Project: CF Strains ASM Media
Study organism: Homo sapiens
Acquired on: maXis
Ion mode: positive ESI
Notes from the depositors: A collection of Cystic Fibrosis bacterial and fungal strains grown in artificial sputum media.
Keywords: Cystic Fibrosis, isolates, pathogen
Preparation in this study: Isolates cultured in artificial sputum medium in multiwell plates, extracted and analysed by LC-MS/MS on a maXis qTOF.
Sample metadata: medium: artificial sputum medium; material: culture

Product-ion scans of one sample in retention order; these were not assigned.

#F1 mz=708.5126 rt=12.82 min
> 118.088 114
> 123.122 145
> 164.011 118
> 175.033 137
> 251.234 104
> 281.141 110
> 286.140 104
> 350.167 160
> 425.845 100
> 435.303 131
> 439.204 203
> 478.778 108
> 495.266 581
> 496.272 245
> 537.422 129
> 551.332 1000
> 552.343 423
> 572.144 112
> 593.315 106
> 607.394 988
> 608.395 618
> 608.552 104
> 609.426 118
> 663.458 651
> 664.459 396
> 687.457 102
> 705.540 224
> 708.521 237

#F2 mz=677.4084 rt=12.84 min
> 99.084 31
> 127.120 36
> 292.288 34
> 435.772 39
> 439.209 150
> 475.040 34
> 490.686 31
> 492.736 31
> 493.367 31
> 495.268 661
> 495.339 36
> 496.273 107
> 537.395 81
> 538.403 44
> 550.303 40
> 551.330 958
> 552.333 207
> 607.392 1000
> 608.392 239
> 608.939 31
> 609.396 38
> 610.603 34
> 640.391 34
> 663.454 645
> 664.456 204
> 665.453 35
> 677.409 133

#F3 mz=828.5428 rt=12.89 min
> 60.919 116
> 115.069 70
> 124.085 196
> 147.947 116
> 162.103 64
> 164.079 72
> 164.109 67
> 165.111 256
> 166.098 1000
> 166.129 78
> 167.098 231
> 168.111 63
> 169.105 80
> 173.153 98
> 184.077 66
> 226.952 70
> 232.893 86
> 242.850 67
> 324.307 87
> 532.182 86
> 591.497 70
> 663.444 63
> 667.526 77
> 685.438 109
> 686.424 77
> 687.618 63
> 707.584 98
> 762.289 78

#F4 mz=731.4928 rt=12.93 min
> 184.079 33
> 607.392 48
> 617.537 33
> 675.567 32
> 685.441 108
> 686.368 35
> 686.440 746
> 686.677 30
> 687.444 1000
> 687.538 59
> 688.448 397
> 689.450 36
> 689.751 36
> 691.428 39
> 727.475 35

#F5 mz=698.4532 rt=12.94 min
> 87.048 724
> 189.071 670
> 189.933 468
> 201.128 617
> 215.139 436
> 229.133 585
> 229.154 670
> 309.201 691
> 328.190 479
> 359.262 458
> 377.266 447
> 464.974 649
> 523.072 489
> 552.325 458
> 557.861 479
> 560.513 755
> 576.527 724
> 581.320 606
> 603.571 627
> 607.401 564
> 630.286 521
> 652.385 468
> 659.048 426
> 663.460 745
> 665.453 436
> 683.298 479
> 695.579 617
> 698.452 1000

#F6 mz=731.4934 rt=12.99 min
> 87.043 42
> 133.085 48
> 145.085 53
> 184.072 91
> 203.120 43
> 306.159 45
> 311.258 48
> 467.303 46
> 496.259 49
> 538.416 45
> 551.318 45
> 564.065 45
> 589.519 67
> 592.535 45
> 605.295 43
> 617.513 53
> 670.618 51
> 685.345 58
> 685.446 110
> 686.438 1000
> 686.554 59
> 686.902 43
> 687.446 772
> 688.439 281
> 689.437 51
> 703.459 44
> 728.467 95
> 728.988 45

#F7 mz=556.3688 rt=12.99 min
> 89.064 670
> 136.066 659
> 147.987 659
> 175.038 494
> 213.166 412
> 217.081 353
> 237.237 412
> 270.246 365
> 284.256 659
> 313.181 1000
> 359.039 412
> 361.846 318
> 377.219 694
> 389.843 588
> 416.482 612
> 497.278 482
> 514.265 459
> 515.310 624
> 519.263 718
> 538.541 447
> 540.503 353
> 553.379 541
> 553.642 471
> 553.839 424
> 554.377 306
> 554.552 447

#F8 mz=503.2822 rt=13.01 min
> 117.956 125
> 136.061 117
> 137.053 189
> 172.127 183
> 198.150 139
> 219.048 106
> 241.091 167
> 341.200 106
> 357.206 161
> 369.104 108
> 383.233 83
> 397.169 125
> 401.096 111
> 411.276 119
> 412.268 128
> 444.322 136
> 457.272 439
> 458.277 100
> 458.347 156
> 473.134 117
> 484.443 86
> 501.378 142
> 501.434 147
> 501.519 150
> 503.278 1000

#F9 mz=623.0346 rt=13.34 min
> 122.961 287
> 123.062 306
> 181.082 321
> 204.966 215
> 243.847 196
> 283.274 258
> 287.128 211
> 310.995 201
> 328.906 220
> 336.973 258
> 349.983 306
> 393.961 746
> 415.971 220
> 422.838 230
> 449.762 244
> 455.985 574
> 456.053 230
> 478.000 225
> 515.058 225
> 525.615 220
> 540.008 732
> 544.879 206
> 558.016 1000
> 558.141 282
> 559.998 196
> 579.623 206
> 588.091 211
> 623.029 704
